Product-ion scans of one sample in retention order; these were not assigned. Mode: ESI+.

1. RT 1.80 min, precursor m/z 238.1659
strong (>30%): 215.0127 167.0800
medium (5-30%): 238.1671 181.1441 224.2053
weak (<5%): 214.9885

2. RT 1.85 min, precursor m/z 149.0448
strong (>30%): 91.0579 93.0372 149.0448 75.0267 121.0284 73.0473
medium (5-30%): 121.0650 121.0386

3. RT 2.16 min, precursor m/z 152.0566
strong (>30%): 152.0565
medium (5-30%): 137.0332

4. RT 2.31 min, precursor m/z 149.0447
strong (>30%): 91.0578 149.0444 93.0372 73.0472 121.0284 75.0266
medium (5-30%): 65.0389

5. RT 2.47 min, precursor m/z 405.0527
strong (>30%): 130.0651 317.0725
medium (5-30%): 315.0573 224.9887 204.0110 405.0578 216.8753 79.9463 209.1402

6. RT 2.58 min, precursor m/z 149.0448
strong (>30%): 91.0579 149.0447 73.0472 93.0370 121.0284
medium (5-30%): 75.0268 121.0388 93.0700

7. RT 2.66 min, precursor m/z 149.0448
strong (>30%): 91.0578 93.0375 149.0449 73.0473 121.0286
medium (5-30%): 75.0265 65.0390

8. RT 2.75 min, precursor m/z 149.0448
strong (>30%): 91.0579 149.0447 93.0368 73.0472 121.0287 75.0266
medium (5-30%): 65.0393 121.0653

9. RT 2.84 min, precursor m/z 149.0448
strong (>30%): 91.0578 73.0474 93.0373 149.0443 121.0282 75.0265
medium (5-30%): 121.0383 64.8988 136.9294 70.0489

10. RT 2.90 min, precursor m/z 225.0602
strong (>30%): 199.0177 215.0127

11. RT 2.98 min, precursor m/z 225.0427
strong (>30%): 225.0423
medium (5-30%): 199.0173 215.0124 222.8354
weak (<5%): 68.0498 161.1326 64.0392

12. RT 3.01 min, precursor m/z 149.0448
strong (>30%): 91.0578 93.0371 149.0445 73.0473 121.0282
medium (5-30%): 75.0267 131.0487 65.0392 121.0388 73.0167 50.0198

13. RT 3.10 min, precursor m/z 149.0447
strong (>30%): 91.0577 93.0372 149.0445 73.0471 121.0284 75.0265
medium (5-30%): 121.0384

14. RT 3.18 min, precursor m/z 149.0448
strong (>30%): 91.0581 149.0451 121.0286 93.0366 73.0471
medium (5-30%): 75.0266 121.0382

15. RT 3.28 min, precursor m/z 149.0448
strong (>30%): 91.0579 149.0451 93.0371 121.0287 73.0472
medium (5-30%): 75.0266 65.0390 92.9020

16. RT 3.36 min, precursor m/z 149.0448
strong (>30%): 91.0578 149.0448 73.0471 121.0285 93.0367 75.0267
medium (5-30%): 65.0390 56.9501 121.0386

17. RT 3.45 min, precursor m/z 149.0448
strong (>30%): 91.0578 93.0368 149.0444 121.0285 73.0472
medium (5-30%): 75.0268 65.0392

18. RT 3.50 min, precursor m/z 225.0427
strong (>30%): 225.0424
medium (5-30%): 199.0179 222.8186
weak (<5%): 96.0918 143.8170 130.9498 124.0509

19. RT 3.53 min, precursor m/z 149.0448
strong (>30%): 91.0578 93.0368 121.0285 149.0448 73.0471 75.0267
medium (5-30%): 65.0393 121.0379 73.0953 138.9592

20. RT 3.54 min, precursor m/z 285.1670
strong (>30%): 285.1665
medium (5-30%): 192.7997 63.0002 268.9762 141.8873 135.1120 281.9135

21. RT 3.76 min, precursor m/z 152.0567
strong (>30%): 152.0565
medium (5-30%): 137.0330
weak (<5%): 147.5618 109.4303 107.5905 96.3263

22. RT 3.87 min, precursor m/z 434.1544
strong (>30%): 402.1277 434.1542
medium (5-30%): 159.0513

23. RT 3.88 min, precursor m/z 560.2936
strong (>30%): 337.1360
medium (5-30%): 219.1098 169.0716 310.1253 218.9741 224.1649
weak (<5%): 109.0510

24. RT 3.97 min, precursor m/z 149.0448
strong (>30%): 91.0579 93.0373 121.0285 73.0472 149.0444 75.0264
medium (5-30%): 65.0390 79.0340 121.0655 50.0166

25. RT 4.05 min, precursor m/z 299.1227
strong (>30%): 299.1222 255.1326
medium (5-30%): 219.1466 195.1379 285.0284

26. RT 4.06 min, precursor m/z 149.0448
strong (>30%): 91.0580 149.0451 121.0292 93.0375 73.0470 75.0264 133.1006
medium (5-30%): 65.0391 134.1096

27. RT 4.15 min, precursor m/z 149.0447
strong (>30%): 91.0579 93.0372 149.0449 73.0473 121.0283
medium (5-30%): 65.0391 75.0267 123.0161 121.0381

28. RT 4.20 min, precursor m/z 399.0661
strong (>30%): 249.0080 230.9974
medium (5-30%): 62.9297 220.9244
weak (<5%): 399.0636 272.0242 142.0649

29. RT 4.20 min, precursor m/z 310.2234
strong (>30%): 170.0797 223.1908
medium (5-30%): 156.0636 110.0590 125.0454 310.2226 210.1492 125.0812 141.0782 230.1354 72.0956 73.0639 69.9775 268.0732
weak (<5%): 272.8488

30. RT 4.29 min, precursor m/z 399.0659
strong (>30%): 249.0082 230.9975
medium (5-30%): 62.9296
weak (<5%): 142.0649

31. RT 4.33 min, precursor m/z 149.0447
strong (>30%): 91.0579 121.0287 73.0471 149.0448 93.0368
medium (5-30%): 65.0390 121.0379 75.0266

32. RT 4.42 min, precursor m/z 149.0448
strong (>30%): 91.0578 149.0448 73.0473 121.0286 93.0368
medium (5-30%): 75.0266 65.0391 82.0929

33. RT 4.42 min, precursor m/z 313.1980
strong (>30%): 313.1987
medium (5-30%): 220.1179 214.2525 303.3290 57.0704 125.1430
weak (<5%): 65.0936

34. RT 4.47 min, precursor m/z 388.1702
strong (>30%): 192.0239
medium (5-30%): 174.0136 174.9969 62.9823 225.2592 251.0218 143.1111 50.9714 234.1123 324.7223

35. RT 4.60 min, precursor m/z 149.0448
strong (>30%): 91.0577 121.0286 149.0446 93.0367 73.0473
medium (5-30%): 75.0265 89.8668 65.0393 93.0538

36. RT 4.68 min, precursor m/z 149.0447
strong (>30%): 91.0577 149.0452 93.0365 121.0283 73.0472
medium (5-30%): 75.0265 121.0385 97.0984

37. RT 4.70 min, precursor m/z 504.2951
strong (>30%): 74.0969
medium (5-30%): 290.2468 57.0705 133.0650 221.9863 234.1852 123.1175
weak (<5%): 188.0461 160.0658 398.1353 81.0700

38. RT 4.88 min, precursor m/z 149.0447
strong (>30%): 91.0579 149.0446 93.0368 73.0473 121.0285
medium (5-30%): 65.0391 75.0265

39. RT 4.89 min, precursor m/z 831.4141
strong (>30%): 437.1930 193.0456 417.2094
medium (5-30%): 192.0383 219.1387 437.1266
weak (<5%): 303.3150

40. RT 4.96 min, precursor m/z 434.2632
strong (>30%): 166.0722 211.1061
medium (5-30%): 224.1644 179.0799 225.0011
weak (<5%): 71.0862

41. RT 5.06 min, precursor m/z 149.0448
strong (>30%): 91.0578 73.0474 121.0283 93.0368 149.0449
medium (5-30%): 75.0267 121.0382 65.0394

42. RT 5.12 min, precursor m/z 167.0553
strong (>30%): 139.1227 167.0553 149.1327 69.0703 93.0700 83.0856 107.0857
medium (5-30%): 164.0179 121.0826 165.2044

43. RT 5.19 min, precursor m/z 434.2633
strong (>30%): 166.0722 211.1061
medium (5-30%): 224.1644 179.0802 210.0983
weak (<5%): 71.0856 303.3342

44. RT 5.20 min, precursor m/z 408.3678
strong (>30%): 74.0969
medium (5-30%): 57.0705 225.0051

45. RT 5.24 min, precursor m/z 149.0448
strong (>30%): 91.0578 149.0455 121.0285 93.0369 73.0474
medium (5-30%): 75.0269 93.0701 65.0393

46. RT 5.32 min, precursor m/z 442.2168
strong (>30%): 192.0240
medium (5-30%): 174.0133 219.1121 174.9980 62.9823 130.0650 269.1836
weak (<5%): 303.3386

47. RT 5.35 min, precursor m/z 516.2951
strong (>30%): 74.0969
medium (5-30%): 119.0857 57.0706

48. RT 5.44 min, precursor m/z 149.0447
strong (>30%): 91.0581 121.0286 73.0472 149.0448 93.0367
medium (5-30%): 65.0392 75.0265 93.0698 88.1164 83.8775

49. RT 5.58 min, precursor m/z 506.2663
strong (>30%): 74.0969
medium (5-30%): 119.0856 57.0705

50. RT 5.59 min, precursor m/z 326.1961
strong (>30%): 171.0138 237.0970
medium (5-30%): 303.1802 155.0188 221.1025 153.0033
weak (<5%): 219.0866

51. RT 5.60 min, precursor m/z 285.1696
strong (>30%): 171.0137
medium (5-30%): 155.0188 237.0970 153.0032 221.1019

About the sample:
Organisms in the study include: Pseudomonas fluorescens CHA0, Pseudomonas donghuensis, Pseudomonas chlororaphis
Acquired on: Q Exactive HF
Preparation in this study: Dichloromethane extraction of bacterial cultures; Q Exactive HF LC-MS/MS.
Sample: extract: dichloromethane
Title: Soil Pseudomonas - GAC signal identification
